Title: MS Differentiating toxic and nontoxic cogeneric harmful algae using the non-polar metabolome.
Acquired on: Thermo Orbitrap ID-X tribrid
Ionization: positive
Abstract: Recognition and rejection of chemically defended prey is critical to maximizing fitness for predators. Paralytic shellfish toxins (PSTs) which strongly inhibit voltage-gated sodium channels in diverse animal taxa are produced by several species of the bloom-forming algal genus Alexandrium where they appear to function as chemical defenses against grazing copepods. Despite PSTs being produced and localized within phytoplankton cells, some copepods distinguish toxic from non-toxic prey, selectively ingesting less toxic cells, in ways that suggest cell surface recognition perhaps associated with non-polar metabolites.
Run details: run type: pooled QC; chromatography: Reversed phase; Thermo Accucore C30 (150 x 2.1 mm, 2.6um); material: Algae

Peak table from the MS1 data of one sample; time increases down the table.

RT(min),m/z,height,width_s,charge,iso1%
6.83,884.734,2.6e6,3,1,55
6.83,856.703,1.4e6,8,1,82
6.83,1078.865,1.3e6,3,1,59
6.83,1006.807,7.7e5,3,1,73
6.83,1578.423,7.4e5,2,-,-
6.83,1371.379,6.6e5,3,1,74
6.83,1090.864,6.5e5,3,1,59
6.83,1535.174,6.4e5,2,-,-
6.83,1020.823,6.3e5,8,1,66
6.83,936.677,5.7e5,2,-,-
6.83,848.734,5.4e5,5,1,80
6.84,619.527,2.3e6,3,1,35
6.84,1216.065,1.8e6,2,1,86
6.84,764.640,1.3e6,3,1,50
6.84,640.588,1.2e6,3,1,46
6.84,1008.309,1.1e6,3,1,68
6.84,579.535,1.1e6,3,-,-
6.84,955.700,8.8e5,6,1,67
6.84,912.678,6.3e5,3,-,-
6.84,1008.765,6.1e5,4,-,-
6.85,934.749,3.5e6,6,1,67
6.85,912.708,3.5e6,3,1,60
6.85,537.572,3.0e6,3,1,47
6.85,889.632,2.6e6,3,1,68
6.85,624.677,1.9e6,4,1,46
6.85,1005.716,1.1e6,7,1,82
6.85,904.760,8.2e5,7,1,63
6.85,834.682,8.0e5,2,-,-
6.85,1218.366,7.8e5,3,1,105
6.85,860.698,6.8e5,3,1,67
6.85,1070.838,5.5e5,5,1,96
6.85,833.706,5.4e5,3,-,-
6.86,1026.776,3.0e6,6,-,-
6.86,1070.787,2.4e6,3,1,69
6.86,638.692,1.3e6,3,1,38
6.86,1021.305,1.1e6,3,1,68
6.86,1176.902,1.0e6,4,1,76
6.86,940.739,6.4e5,3,1,46
6.87,872.677,1.5e6,4,1,58
6.87,846.661,1.5e6,5,1,45
6.87,1661.519,1.5e6,4,1,134
6.87,859.663,1.3e6,6,-,-
6.87,910.749,8.3e5,6,1,69
6.87,1660.517,7.7e5,3,-,-
6.87,1619.473,7.4e5,3,1,119
6.87,1196.834,7.3e5,4,-,-
6.87,1617.450,6.6e5,3,1,115
6.87,1801.334,6.4e5,3,1,133
6.87,796.703,6.2e5,3,1,52
6.87,338.342,6.1e5,45,-,-
6.88,1851.350,1.2e6,2,1,144
6.88,656.583,7.1e5,3,-,-
6.88,1308.913,6.8e5,3,1,87
6.88,1651.407,6.3e5,5,1,135
6.89,882.719,2.6e6,6,1,83
6.89,858.718,1.8e6,6,-,-
6.89,640.624,1.8e6,3,-,-
6.89,570.546,1.5e6,3,1,34
6.89,990.755,1.3e6,3,1,45
6.89,946.692,1.2e6,3,1,55
6.89,1146.818,1.1e6,3,1,114
6.89,553.519,1.0e6,3,-,-
6.89,654.640,9.9e5,3,1,36
6.89,750.559,9.0e5,14,-,-
6.89,758.630,7.6e5,3,-,-
6.89,855.669,6.2e5,4,-,-
6.89,813.659,5.6e5,10,-,-
6.90,850.713,3.2e6,3,1,52
6.90,1027.779,2.1e6,7,1,30
6.90,820.646,1.8e6,4,1,69
6.90,1749.303,1.4e6,3,1,168
6.90,1647.257,1.2e6,3,1,147
6.90,1096.802,1.1e6,3,1,56
6.90,842.687,7.7e5,3,-,-
6.90,920.792,7.6e5,2,-,-
6.90,1422.430,6.4e5,3,1,77
6.90,1381.928,6.3e5,3,-,-
6.90,1197.838,5.6e5,3,-,-
6.90,1651.443,5.4e5,3,-,-
6.91,984.765,4.1e6,7,1,87
6.91,1022.754,2.7e6,4,1,73
6.91,876.729,2.4e6,4,1,53
6.91,830.688,2.4e6,7,1,44
6.91,592.676,1.9e6,4,1,53
6.91,826.714,1.8e6,3,1,47
6.91,952.796,8.1e5,3,1,73
6.91,928.797,7.7e5,3,-,-
6.91,929.743,6.9e5,4,-,-
6.91,960.823,6.0e5,3,-,-
6.91,908.734,2.4e6,6,1,75
6.91,1002.812,1.6e6,5,1,75
6.91,1166.865,1.4e6,3,1,65
6.91,978.812,9.3e5,3,-,-
6.91,808.645,8.7e5,3,-,-
6.91,960.765,8.7e5,6,1,85
6.91,928.739,6.7e5,3,-,-
6.91,992.828,5.9e5,3,-,-
6.92,1010.781,1.2e6,7,1,99
6.92,937.689,1.2e6,3,1,79
6.92,890.688,7.4e5,4,1,81
